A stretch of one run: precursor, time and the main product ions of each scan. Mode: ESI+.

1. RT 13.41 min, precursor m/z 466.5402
466.540 100
199.032 24
285.972 21
139.980 14
235.212 14
464.262 14
207.039 11
339.194 11
337.169 11
185.016 11
211.028 11
184.896 11
158.966 11
449.842 11
288.961 11
153.022 10
222.093 10
371.232 10
328.147 10
169.022 10
275.207 10
160.914 10
167.030 9
235.859 9
242.843 9
295.315 9
244.861 9
249.144 9

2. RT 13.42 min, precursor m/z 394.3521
394.352 100
134.098 18
323.263 5
322.255 4
135.102 2

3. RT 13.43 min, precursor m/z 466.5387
466.539 100
205.021 13
189.009 12
116.108 9
190.899 9
213.945 9
159.001 8
177.920 8
258.096 8
421.429 8
163.903 8
339.184 8
162.904 8
190.098 8
419.334 8
167.066 8
242.284 8
261.116 8
165.914 8
186.981 8
361.200 8
404.936 8
222.873 8
185.010 7
225.976 7
270.315 7
272.201 7
379.217 7

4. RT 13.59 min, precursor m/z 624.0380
622.034 100
540.009 14
477.991 6
558.019 6

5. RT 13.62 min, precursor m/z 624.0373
622.033 100
540.009 13
477.991 6
393.972 4

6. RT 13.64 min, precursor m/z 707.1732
707.172 100
356.074 30
357.071 19
184.070 19
371.106 17
226.045 17
268.998 16
223.064 14
357.219 13
344.017 13
225.067 13
239.236 12
341.018 12
329.240 11
312.203 11
303.183 11
287.015 11
165.095 10
167.049 10
202.062 10
358.051 10
314.272 10
664.132 10
302.066 10
321.894 10
430.094 10
468.296 10
307.298 10

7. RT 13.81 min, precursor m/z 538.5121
264.266 100
265.269 17
252.266 13
282.276 10
283.279 4

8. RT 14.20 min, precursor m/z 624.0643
622.058 100
540.029 16
558.041 6
456.010 5
393.989 5
478.011 5
415.991 4
476.014 4

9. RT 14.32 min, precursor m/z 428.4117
428.413 100
158.973 9
282.095 8
126.981 7
338.369 7
179.984 7
209.147 7
247.126 7
303.324 7
315.208 6
426.261 6
144.992 6
185.000 6
371.252 6
371.210 6
203.074 6
233.089 6
244.178 6
246.124 6
190.914 6
338.827 6
426.323 6
159.976 5
159.090 5
276.249 5
259.143 4
320.928 4
232.117 4

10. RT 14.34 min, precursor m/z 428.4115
428.415 100
158.973 18
228.127 13
426.354 13
426.451 12
244.865 11
154.987 11
358.692 11
359.208 10
413.402 10
194.068 9
426.309 9
128.960 9
261.034 9
209.115 9
307.154 9
362.777 9
214.988 8
394.749 8
231.064 8
383.254 8
197.048 8
315.201 8
176.074 8
343.231 8
255.074 8
345.248 8
384.049 8

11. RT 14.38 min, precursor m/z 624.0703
622.064 100
540.035 19
478.014 6
415.996 5
624.068 5
393.993 5
558.051 5
414.002 4
456.013 4

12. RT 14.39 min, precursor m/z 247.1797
124.093 100
148.094 35
189.115 17
165.120 16
124.116 14
131.093 12
166.129 12
125.100 11
135.092 11
135.976 11
164.156 10
230.170 10
107.068 9
204.128 9
163.114 9
245.154 8
149.091 7
117.965 7
168.099 5
190.117 5

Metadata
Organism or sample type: Homo sapiens
Mass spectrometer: maXis
Run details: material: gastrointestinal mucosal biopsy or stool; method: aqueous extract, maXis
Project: Human dataset
Keywords: Human, Gastrointestinal tract
